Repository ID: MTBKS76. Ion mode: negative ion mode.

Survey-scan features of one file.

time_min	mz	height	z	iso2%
28.62	829.118	3.0e5	1	62
28.62	677.135	2.7e5	1	8
28.62	203.050	2.3e5	3	-
28.62	1219.806	2.2e5	1	4
28.62	645.124	1.8e5	1	28
28.62	914.227	1.7e5	2	-
28.62	958.260	1.3e5	1	13
28.62	1241.287	1.0e5	1	19
28.62	1230.297	8.1e4	2	-
28.62	1255.283	5.6e4	1	52
28.62	689.074	5.3e4	1	91
28.62	925.218	5.2e4	2	-
28.62	327.577	4.1e4	2	-
28.62	609.657	3.5e4	-	-
28.62	361.572	2.3e4	-	-
28.62	301.036	2.1e4	-	-
28.62	851.100	2.0e4	1	-
28.62	218.387	1.8e4	-	-
28.62	1330.293	1.6e4	-	-
28.65	609.112	2.5e4	-	-
28.65	406.442	2.1e4	-	-
28.65	1241.787	1.7e4	-	-
28.65	717.075	1.6e4	-	-
28.67	897.106	4.2e4	1	55
28.67	607.131	2.7e4	1	-
28.67	853.099	2.6e4	-	-
28.67	672.144	2.3e4	-	-
28.70	791.129	4.1e4	1	-
28.70	708.065	2.1e4	1	-
28.76	996.339	1.8e4	1	-
28.85	1094.544	2.2e4	1	22
29.25	417.177	2.2e4	1	-
29.25	373.187	1.9e4	1	-
29.83	679.799	5.8e4	2	-
29.87	1314.599	7.9e4	1	26
30.05	348.103	3.4e4	-	-
30.24	415.198	2.5e4	1	-
30.33	1112.556	2.9e4	1	22
30.42	1152.550	4.6e4	1	21
30.62	463.089	2.7e4	1	-
30.71	1094.541	1.3e5	1	21
30.71	1162.533	2.6e4	1	21
31.00	1094.542	9.4e4	1	20
31.00	1162.534	2.2e4	1	19
31.13	949.470	1.7e4	1	-
31.29	1110.541	2.6e4	1	26
31.37	593.151	4.1e6	1	7
31.37	639.158	2.8e5	1	8
31.37	707.147	2.6e5	1	7
31.37	661.141	2.0e5	1	6
31.37	296.577	1.9e5	2	-
31.37	813.124	1.9e5	1	59
31.37	1187.316	1.3e5	1	23
31.37	629.130	1.1e5	1	25
31.37	197.719	9.3e4	3	-
31.37	942.266	6.6e4	1	15
31.37	890.235	6.2e4	2	-
31.37	673.080	3.1e4	1	96
31.37	775.135	3.1e4	1	-
31.37	723.111	3.0e4	1	12
31.37	881.112	2.8e4	1	61
31.37	285.041	2.4e4	1	-
31.37	769.118	2.2e4	1	-
31.37	1187.820	2.0e4	-	-
31.37	284.033	1.9e4	-	-
31.37	837.105	1.9e4	1	-
31.37	901.227	1.8e4	2	-
31.37	729.129	1.7e4	1	-
31.78	623.164	2.9e4	1	6
31.83	415.198	3.3e4	1	2
32.02	901.267	2.8e4	1	13
32.02	855.261	2.8e4	1	10
32.14	1213.594	2.1e4	1	26
32.18	947.248	4.5e5	1	15
32.18	1061.245	3.8e4	1	17
32.18	473.626	2.0e4	2	-
32.21	1094.544	9.5e4	1	24
32.21	220.959	2.0e4	-	-
32.21	969.233	1.8e4	1	15
32.78	1145.693	5.2e4	1	25
32.81	1096.553	8.2e5	1	19
32.81	1164.547	1.4e5	1	20
32.81	548.279	4.2e4	2	-
32.81	1086.526	3.2e4	1	40
32.81	1050.551	2.8e4	1	14
32.81	1232.535	1.8e4	1	29
32.84	949.468	6.3e4	1	17
32.84	1270.525	3.6e4	1	86
32.93	1152.545	8.3e5	1	21
32.93	1220.537	1.2e5	1	21
32.93	576.275	3.9e4	2	-
32.93	1326.515	3.6e4	1	82
32.93	1142.518	2.7e4	1	50
32.93	384.189	1.7e4	3	-
32.96	1106.542	1.8e4	1	18
33.14	965.296	1.5e5	1	16
33.22	693.279	2.4e4	1	7
33.22	1211.577	2.0e4	1	26
33.26	1154.565	2.6e4	1	24
33.34	1389.623	2.9e4	1	30
33.34	717.310	2.0e4	2	-
33.38	917.237	2.9e5	1	15
33.38	1031.234	2.0e4	1	15
33.65	887.228	7.9e4	1	13
33.69	949.466	7.8e5	1	16
33.69	1017.458	9.8e4	1	15
33.69	474.735	3.5e4	2	-
33.69	985.446	2.5e4	1	37
33.69	1169.442	1.9e4	1	76
33.69	316.493	1.6e4	3	-
34.04	779.316	1.8e4	1	12
34.11	953.235	2.0e4	1	14
34.15	931.252	3.4e5	1	16
34.15	1387.602	2.9e4	1	-
34.15	716.301	2.0e4	2	-
34.19	1209.556	1.6e4	1	-
34.26	733.321	3.2e4	2	-
34.30	1391.630	5.4e4	1	29
34.30	718.315	3.8e4	2	-
34.30	947.247	2.7e4	1	-
34.46	1090.546	1.7e4	1	18
34.66	875.329	4.5e4	1	-
34.69	1389.612	2.7e5	1	58
34.69	717.307	1.8e5	2	-
34.69	1457.608	6.2e4	1	64
34.69	659.396	4.1e4	-	-
34.69	1343.597	3.5e4	1	-
34.69	751.301	2.2e4	2	-
34.69	804.290	2.0e4	2	-
34.76	1211.568	6.4e4	1	-
34.76	1257.573	4.2e4	1	-
34.80	1460.627	2.5e4	1	-
34.83	1213.583	6.0e4	1	21
34.83	1259.589	3.5e4	1	26
34.86	949.299	7.4e4	1	14
34.89	515.120	6.9e4	1	4
34.89	1346.619	2.1e4	1	-
35.25	907.291	4.0e4	1	14
35.33	901.244	1.5e5	1	14
35.33	917.240	2.0e4	1	-
35.51	933.473	2.3e4	1	14
35.55	887.227	1.9e4	1	12
35.63	871.233	3.9e4	1	14
35.75	921.269	1.6e5	1	14
35.79	1095.527	1.8e4	1	-
35.88	811.232	4.7e4	1	10
36.01	1134.537	3.0e4	1	21
36.05	1106.542	1.7e4	1	22
36.26	1097.543	4.4e4	1	18
36.26	1095.528	2.5e4	1	-
36.35	732.316	3.4e4	2	-
36.61	845.218	7.8e4	1	12
36.61	1240.605	1.6e4	1	27
36.73	1144.522	4.1e5	1	20
36.73	1250.501	1.5e5	1	83
36.73	1030.527	6.3e4	1	22
36.73	1112.454	2.7e4	1	15
36.73	1134.493	2.3e4	1	-
36.73	1110.455	2.1e4	1	-
36.73	1120.562	2.0e4	1	16
36.73	1318.488	1.9e4	1	76
36.73	1379.645	1.7e4	1	44
36.73	572.265	1.6e4	2	-
36.75	1076.530	2.1e6	1	20
36.75	538.268	9.2e4	2	-
36.75	1066.503	6.2e4	1	44
36.75	1257.584	6.0e4	1	56
36.75	1212.512	4.8e4	1	18
36.75	358.849	4.5e4	3	-
36.75	1207.497	2.3e4	1	-
36.75	1160.494	2.1e4	1	30
36.78	1211.578	2.6e4	-	-
36.83	479.120	1.6e4	1	-
36.85	660.400	1.5e4	1	-
36.88	1204.542	5.2e5	1	23
36.88	1310.521	1.5e5	1	89
36.88	1090.547	9.1e4	1	22
36.88	1272.531	5.5e4	1	21
36.88	1266.513	4.5e4	1	19
36.88	1194.515	2.7e4	1	40
36.88	1220.515	2.3e4	1	-
36.88	602.276	1.9e4	2	-
36.90	1136.550	4.0e6	1	21
36.90	568.278	1.9e5	2	-
36.90	1126.523	1.2e5	1	44
36.90	378.857	8.8e4	3	-
36.90	1170.476	3.5e4	1	107
36.90	1180.580	3.0e4	1	21
36.90	1210.592	1.9e4	-	-
36.98	825.248	4.3e4	1	-
37.14	1108.556	1.1e6	1	20
37.14	1176.548	2.2e5	1	22
37.14	1282.526	6.7e4	1	80
37.14	554.281	5.0e4	2	-
37.14	1098.529	3.4e4	1	51
37.14	1244.538	2.5e4	1	19
37.14	369.525	2.4e4	3	-
37.14	1062.552	2.2e4	1	21
37.14	1238.521	1.6e4	1	-
37.27	348.103	3.1e4	-	-
